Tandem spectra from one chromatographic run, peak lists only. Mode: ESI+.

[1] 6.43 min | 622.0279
mzs: [622.0284,604.2311,547.7830,539.9920,530.0998,528.2399,508.2369,496.9551,491.0485,456.9763,456.8790,455.9802,396.0047,375.0143,370.2063,322.7457,321.1555,314.9188,298.9134,284.2077,275.1116,176.0060]
intensities: [100,6,12,13,7,6,7,7,6,8,11,10,8,13,7,12,11,9,11,7,8,9]

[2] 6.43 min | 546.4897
mzs: [546.4882,529.2409,528.4691,511.4388,484.2436,472.1477,447.0500,439.7772,432.1861,429.0055,425.1905,421.9021,414.0430,390.7737,360.9891,312.9339,307.2035,306.9510,301.1440,274.9791,233.1148,205.1959]
intensities: [100,11,30,11,13,12,18,18,14,11,18,16,16,16,11,13,13,18,11,14,17,12]

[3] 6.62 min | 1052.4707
mzs: [1052.4644,1047.6475,1031.6162,1015.5068,1009.0240,995.0957,992.4510,922.0258,899.9973,826.1908,801.4261,726.4324,714.4252,634.7084,620.9934,611.1965,508.9429,508.7970,435.0780,431.2638,376.1853,338.2144]
intensities: [100,11,10,10,10,11,19,24,12,13,11,10,14,10,11,14,15,13,16,14,11,18]

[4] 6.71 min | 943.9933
mzs: [943.9802,915.9246,903.2701,860.9977,731.5432,707.8073,697.0203,675.1450,662.2122,607.1301,595.1332,580.9919,578.2999,522.3574,507.2540,496.3503,405.2365,381.6665,374.0715,312.1934,231.1159,203.1390]
intensities: [100,12,17,13,19,13,13,14,14,15,16,14,18,16,13,13,13,11,18,13,16,15]

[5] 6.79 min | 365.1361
mzs: [365.1389,337.2141,332.3131,331.2022,330.9560,328.9090,322.2110,277.1257,252.9228,216.1402,206.9449]
intensities: [100,5,7,12,9,6,7,13,12,10,12]

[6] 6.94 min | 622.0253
mzs: [622.0320,607.3973,603.2797,577.2942,547.2239,546.2399,487.9283,478.0091,477.0260,470.9041,421.1304,400.7085,391.2132,364.9681,354.0961,353.9550,346.9564,331.9507,331.1809,283.0216,261.1842,191.0915]
intensities: [100,12,10,11,9,10,8,19,9,9,11,9,11,9,14,10,12,23,9,19,10,13]

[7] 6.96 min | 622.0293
mzs: [622.0316,602.0389,563.2230,551.1702,503.7729,501.3029,477.9899,462.1488,431.8857,425.9759,422.8417,369.2592,365.1580,362.1636,349.3442,345.1905,340.8225,313.0523,312.8757,306.2337,290.1398,285.1841]
intensities: [100,28,33,11,10,11,20,10,10,10,11,12,14,10,16,19,10,11,10,12,15,12]

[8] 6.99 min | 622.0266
mzs: [622.0302,607.2625,596.0834,591.3553,575.2258,566.2471,560.9527,551.7303,539.9910,497.1161,462.9155,457.9898,395.4746,378.4033,367.0321,337.1027,313.9445,301.1414,270.1917,251.1231,249.2205,241.1039]
intensities: [100,10,13,10,9,9,14,14,12,9,12,9,11,11,10,10,11,10,13,9,9,10]

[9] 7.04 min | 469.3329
mzs: [469.3274,452.3166,423.3254,405.3057,396.8756,366.9742,352.6606,346.2400,331.1214,317.2093,299.0819,281.0564,274.1551,273.2021,273.1447,271.1829,257.0149,245.1983,235.1766,233.1485,199.1471,175.1163]
intensities: [100,10,39,11,13,10,11,9,9,24,9,10,9,10,12,12,12,8,12,12,10,11]

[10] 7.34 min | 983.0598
mzs: [981.5215,943.9663,930.1024,923.9945,923.0130,922.0137,749.9546,703.1855,683.8956,666.2836,661.5930,637.3781,625.1748,575.1238,557.1467,497.2927,470.2207,444.8198,441.2277,387.0896,327.2321,273.1887]
intensities: [7,8,8,8,10,100,8,10,12,7,9,7,13,7,7,7,7,8,8,11,7,8]

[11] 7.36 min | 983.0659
mzs: [923.0075,922.0084,883.9187,880.1274,825.2488,733.7746,730.4044,687.1094,684.8871,683.2000,640.3530,623.2778,610.9888,576.7869,552.7708,545.1937,477.0179,475.1197,461.9428,461.3315,317.1844,203.0504]
intensities: [29,100,11,12,11,10,10,14,15,11,12,19,17,14,14,14,10,13,12,11,11,11]

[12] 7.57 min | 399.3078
mzs: [399.3069,381.0771,379.2996,356.2131,355.2112,339.2129,315.1399,278.1343,267.2362,260.1235,258.9214,256.2040,255.2084,211.1448]
intensities: [100,7,5,3,11,6,3,3,3,6,9,8,9,5]

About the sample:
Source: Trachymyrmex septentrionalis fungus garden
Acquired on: maXis
Material: fungus garden
Extract: dichloromethane/methanol
Method: C18 reversed phase, ESI, maXis Q-TOF
Study: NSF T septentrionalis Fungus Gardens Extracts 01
